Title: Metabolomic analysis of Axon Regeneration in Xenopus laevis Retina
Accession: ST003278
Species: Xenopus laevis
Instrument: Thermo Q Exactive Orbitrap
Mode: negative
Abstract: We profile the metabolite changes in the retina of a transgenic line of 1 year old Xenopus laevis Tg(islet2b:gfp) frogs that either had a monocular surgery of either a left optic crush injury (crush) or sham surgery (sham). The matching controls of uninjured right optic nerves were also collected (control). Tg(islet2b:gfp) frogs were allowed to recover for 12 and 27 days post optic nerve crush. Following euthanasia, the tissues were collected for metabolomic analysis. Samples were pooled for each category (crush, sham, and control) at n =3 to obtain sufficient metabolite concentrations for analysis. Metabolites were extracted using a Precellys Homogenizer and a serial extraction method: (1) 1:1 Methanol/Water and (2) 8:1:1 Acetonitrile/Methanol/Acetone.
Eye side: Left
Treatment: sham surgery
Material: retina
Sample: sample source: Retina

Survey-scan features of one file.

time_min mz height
0.17 134.864 2.0e6
0.24 91.002 4.8e6
0.24 223.798 3.7e6
0.24 221.800 2.5e6
0.27 91.002 9.4e6
0.27 136.862 1.9e6
0.27 136.861 5.6e5
0.29 132.867 9.5e6
0.29 134.864 4.5e6
0.29 221.800 1.1e6
0.29 160.841 8.4e5
0.29 80.974 4.7e5
0.31 172.087 2.8e7
0.31 91.002 5.3e6
0.31 218.093 2.8e6
0.31 112.984 2.8e6
0.31 155.873 1.6e6
0.31 286.081 1.1e6
0.31 214.135 6.0e5
0.31 186.103 5.6e5
0.31 157.872 5.1e5
0.31 165.000 4.6e5
0.38 91.002 4.3e6
0.43 91.002 4.3e6
0.43 197.807 2.7e6
0.43 195.810 2.1e6
0.43 208.064 1.6e6
0.43 134.864 1.4e6
0.43 162.838 6.8e5
0.45 112.984 5.0e6
0.45 80.974 5.8e5
0.57 172.087 4.8e6
0.57 132.867 6.0e5
0.57 218.093 5.7e5
0.59 91.002 9.9e5
0.62 112.984 1.4e6
0.66 91.002 4.1e6
0.66 136.862 9.4e5
0.67 132.867 9.7e5
0.69 91.002 3.3e6
0.69 134.864 5.5e5
0.71 172.087 2.1e7
0.71 91.002 8.2e6
0.71 132.867 4.1e6
0.71 134.865 3.9e6
0.71 218.093 2.5e6
0.71 155.873 1.1e6
0.71 160.841 8.4e5
0.71 214.135 5.1e5
0.73 91.002 4.2e6
0.80 91.002 5.7e6
0.83 172.087 2.7e7
0.83 197.807 4.9e6
0.83 91.002 4.6e6
0.83 195.810 3.7e6
0.83 112.984 3.3e6
0.83 132.867 3.1e6
0.83 218.093 2.8e6
0.83 208.064 2.4e6
0.83 286.081 1.9e6
0.83 155.873 1.2e6
0.83 136.862 8.0e5
0.83 160.841 6.7e5
0.83 235.084 6.4e5
0.83 165.000 6.3e5
0.83 214.135 6.1e5
0.83 134.865 5.9e5
0.83 201.802 4.9e5
0.83 200.119 4.6e5
0.87 112.984 1.4e6
0.92 134.864 1.5e6
1.00 223.798 9.7e5
1.00 225.796 4.5e5
1.07 91.002 6.9e6
1.07 223.798 2.5e6
1.07 221.800 1.7e6
1.11 172.087 5.1e7
1.11 132.867 1.4e7
1.11 134.864 1.4e7
1.11 91.002 5.9e6
1.11 136.862 5.3e6
1.11 218.093 3.8e6
1.11 112.984 3.3e6
1.11 155.873 2.5e6
1.11 160.841 2.0e6
1.11 208.064 1.8e6
1.11 286.081 1.4e6
1.11 214.135 1.2e6
1.11 186.103 1.1e6
1.11 200.119 9.2e5
1.11 165.001 7.3e5
1.11 190.928 6.4e5
1.11 138.859 6.4e5
1.11 235.084 6.4e5
1.11 164.835 6.0e5
1.11 187.861 5.3e5
1.11 173.085 4.6e5
1.13 91.002 1.5e7
1.13 132.867 4.2e6
1.14 91.002 8.2e6
1.14 134.864 1.2e6
1.14 80.974 5.6e5
1.16 91.002 3.1e6
1.16 134.865 7.1e5
1.20 197.807 2.4e6
1.20 195.810 1.8e6
1.21 91.002 3.2e6
1.25 112.984 3.0e6
1.25 91.002 2.9e6
1.30 112.984 1.4e6
1.48 172.087 6.4e6
1.49 132.867 6.4e6
1.49 173.091 3.2e6
1.49 112.984 2.2e6
1.49 160.841 1.7e6
1.49 155.873 1.6e6
1.49 186.103 7.1e5
1.49 200.119 6.0e5
1.49 164.836 5.2e5
1.49 165.001 5.1e5
1.51 91.002 6.2e6
1.51 134.864 1.2e6
1.53 91.002 3.9e6
1.58 112.984 2.1e6
1.60 91.002 6.5e6
1.63 91.003 5.4e6
1.63 132.867 2.9e6
1.65 80.974 5.4e5
1.67 172.087 3.8e7
1.67 91.002 2.3e7
1.67 197.808 6.2e6
1.67 132.867 5.0e6
1.67 112.984 4.8e6
1.67 195.810 4.7e6
1.67 218.093 4.4e6
1.67 134.864 3.5e6
1.67 208.064 3.0e6
1.67 286.081 2.4e6
1.67 155.873 1.6e6
1.67 136.862 1.2e6
1.67 162.838 1.2e6
1.67 214.135 9.0e5
1.67 235.084 8.0e5
1.67 165.001 7.8e5
1.67 200.119 7.0e5
1.67 201.802 6.1e5
1.67 92.006 4.9e5
1.69 91.002 4.7e6
1.69 186.103 8.1e5
1.70 91.002 8.3e6
1.70 160.841 9.1e5
1.74 112.984 3.3e6
1.74 132.867 8.8e5
1.82 172.087 7.5e6
1.82 134.864 4.2e6
1.82 132.867 4.1e6
1.82 223.798 2.4e6
1.82 136.862 1.5e6
1.82 225.796 1.3e6
1.88 91.002 1.4e6
1.93 91.003 2.5e6
1.95 91.003 1.4e7
1.95 132.867 7.0e6
1.95 223.798 1.0e6
1.95 160.841 8.2e5
1.95 221.800 7.9e5
1.96 91.002 4.9e6
1.96 134.864 1.2e6
2.02 91.003 1.4e7
2.02 134.865 8.8e6
2.02 132.867 8.3e6
2.02 160.842 2.1e6
2.02 155.874 1.9e6
2.02 164.836 6.4e5
2.02 190.928 4.5e5
2.02 187.861 4.5e5
2.03 200.119 8.8e5
2.05 91.002 1.4e7
2.05 132.867 6.0e6
2.09 134.864 9.1e5
2.10 172.087 5.1e7
2.10 91.002 2.2e7
2.10 218.093 5.5e6
2.10 197.808 5.2e6
2.10 195.811 3.8e6
2.10 208.064 2.4e6
2.10 286.081 2.2e6
2.10 162.838 1.8e6
2.10 214.135 1.2e6
2.10 186.103 1.1e6
2.10 235.084 7.8e5
2.10 164.836 5.8e5
2.10 201.802 5.4e5
2.10 173.085 5.1e5
2.10 80.974 4.8e5
2.12 112.984 3.7e6
2.16 91.002 8.4e6
2.16 112.984 2.8e6
2.17 132.867 3.8e6
2.23 91.002 3.0e6
2.23 112.984 2.0e6
2.24 132.867 1.0e6
2.30 172.088 6.2e7
2.30 134.865 3.5e7
2.30 132.867 3.3e7
2.30 91.003 1.7e7
2.30 136.862 1.3e7
2.30 221.801 6.7e6
2.30 225.796 5.8e6
2.30 155.874 3.0e6
2.30 123.901 1.7e6
2.30 208.065 1.7e6
2.30 138.859 1.5e6
2.30 186.104 1.5e6
2.30 214.135 1.5e6
2.30 160.842 1.3e6
2.30 162.839 1.2e6
2.30 227.794 1.2e6
2.30 286.082 1.2e6
2.30 200.119 1.1e6
2.30 235.084 9.1e5
2.30 125.899 6.8e5
2.30 142.896 4.9e5
2.33 112.984 1.6e7
2.33 80.974 2.3e6
2.40 91.002 1.1e8
2.40 134.864 2.8e7
2.40 218.093 1.1e7
2.40 173.091 8.8e6
2.40 136.862 6.4e6
2.40 112.985 5.9e6
2.40 223.798 4.8e6
2.40 221.801 3.7e6
2.40 155.873 3.6e6
2.40 208.065 2.7e6
2.40 286.081 2.6e6
2.40 162.839 2.4e6
2.40 92.006 2.3e6
2.40 214.135 2.2e6
2.40 186.103 1.8e6
2.40 200.119 1.6e6
2.40 157.872 1.2e6
2.40 165.001 1.2e6
2.40 235.084 1.1e6
2.40 187.861 8.4e5
2.40 391.190 6.1e5
2.40 142.896 5.6e5
2.40 157.870 5.4e5
2.40 139.001 5.0e5
2.40 172.091 4.6e5
2.49 91.002 3.3e7
2.49 80.974 5.2e5
2.51 172.087 8.2e7
2.51 91.002 6.2e7
2.51 132.867 1.4e7
2.51 218.093 9.9e6
2.51 134.864 6.6e6
2.51 197.807 5.7e6
2.51 160.841 4.6e6
2.51 195.810 4.5e6
2.51 112.984 3.9e6
2.51 136.862 3.8e6
2.51 134.865 3.4e6
2.51 155.873 3.4e6
2.51 286.081 3.2e6
2.51 208.064 2.9e6
2.51 214.135 1.8e6
2.51 186.103 1.8e6
2.51 164.835 1.4e6
2.51 200.119 1.4e6
2.51 136.861 1.3e6
2.51 165.000 1.3e6
2.51 157.872 1.2e6
2.51 235.084 1.1e6
2.51 187.860 8.9e5
2.51 173.084 8.3e5
2.51 391.189 7.6e5
2.51 190.928 7.3e5
2.51 189.858 6.9e5
2.51 201.802 6.4e5
2.51 157.870 5.8e5
2.51 139.001 5.3e5
2.56 91.002 1.8e7
2.58 172.087 1.3e8
2.58 91.002 9.0e7
2.58 134.864 1.6e7
2.58 218.093 1.4e7
2.58 197.808 1.0e7
2.58 195.810 7.6e6
2.58 160.841 7.3e6
2.58 112.985 6.8e6
2.58 155.873 4.5e6
2.58 208.064 4.3e6
2.58 286.081 4.1e6
2.58 136.862 4.0e6
2.58 214.135 2.8e6
2.58 186.103 2.8e6
2.58 200.119 2.4e6
2.58 164.836 2.2e6
2.58 165.001 1.8e6
2.58 235.084 1.5e6
2.58 173.085 1.2e6
2.58 187.861 1.2e6
2.58 201.802 1.1e6
2.58 80.974 1.0e6
2.58 190.928 9.9e5
2.58 139.001 7.7e5
2.58 189.858 7.5e5
2.58 391.190 7.2e5
2.58 138.859 6.9e5
2.58 255.822 6.7e5
2.58 257.820 6.3e5
2.58 345.184 6.0e5
2.58 159.869 5.9e5
2.58 158.846 4.9e5
2.58 193.815 4.5e5
2.64 91.002 3.6e7
2.66 91.002 4.3e7
2.66 134.865 1.1e6
2.66 162.838 7.3e5
2.68 91.002 6.4e6
2.73 132.867 8.2e5
2.78 134.864 1.4e6
2.82 91.002 7.8e7
2.82 123.901 4.6e5
2.82 80.974 4.5e5
2.84 91.002 1.9e8
2.85 91.002 2.5e8
2.85 223.798 2.9e6
2.85 221.800 2.9e6
2.85 225.796 1.8e6
2.85 235.926 7.6e5
2.85 82.971 4.6e5
2.87 190.928 5.9e6
2.87 155.873 1.6e6
2.87 146.938 1.1e6
2.87 173.084 5.2e5
2.87 188.933 4.9e5
2.87 189.931 4.6e5
2.91 137.008 1.3e6
2.92 91.002 5.7e8
2.92 172.087 1.1e8
2.92 132.867 1.6e7
2.92 134.864 9.5e6
2.92 218.093 8.7e6
2.92 134.865 5.3e6
2.92 136.862 4.0e6
2.92 160.841 3.3e6
2.92 155.873 2.6e6
2.92 200.119 2.1e6
2.92 186.103 1.8e6
2.92 136.861 1.5e6
2.92 165.000 1.0e6
2.92 187.860 9.6e5
2.92 157.872 8.7e5
2.92 138.859 7.0e5
2.92 89.023 6.2e5
2.92 157.870 5.3e5
2.96 80.974 3.8e6
2.98 91.001 5.5e6
2.98 160.841 3.3e6
2.98 162.838 3.2e6
2.98 91.000 1.6e6
2.98 91.012 7.5e5
2.98 90.994 7.2e5
2.98 90.999 7.0e5
3.01 82.971 1.4e6
3.03 218.093 1.3e7
3.03 197.807 6.3e6
3.03 112.984 5.9e6
3.03 195.810 4.9e6
3.03 286.081 2.7e6
3.03 208.064 2.2e6
3.03 172.084 8.4e5
3.03 210.061 7.1e5
3.03 172.083 6.8e5
3.03 255.822 6.1e5
3.03 172.091 5.9e5
3.03 90.994 4.7e5
3.05 391.189 7.2e5
3.05 257.819 4.9e5
3.06 91.002 6.3e8
3.08 91.002 5.6e8
3.08 89.023 5.7e5
3.10 82.971 1.3e6
3.12 162.838 1.3e6
3.12 186.103 1.3e6
3.12 201.802 5.9e5
3.12 90.998 5.2e5
3.12 91.013 5.1e5
3.15 162.838 1.3e6
3.15 90.994 6.5e5
3.17 137.008 1.6e6
3.19 91.002 5.6e8
3.22 91.998 7.6e5
3.22 90.994 5.1e5
3.24 134.864 3.9e6
3.24 186.103 1.2e6
3.24 189.857 4.8e5
3.24 88.003 4.4e5
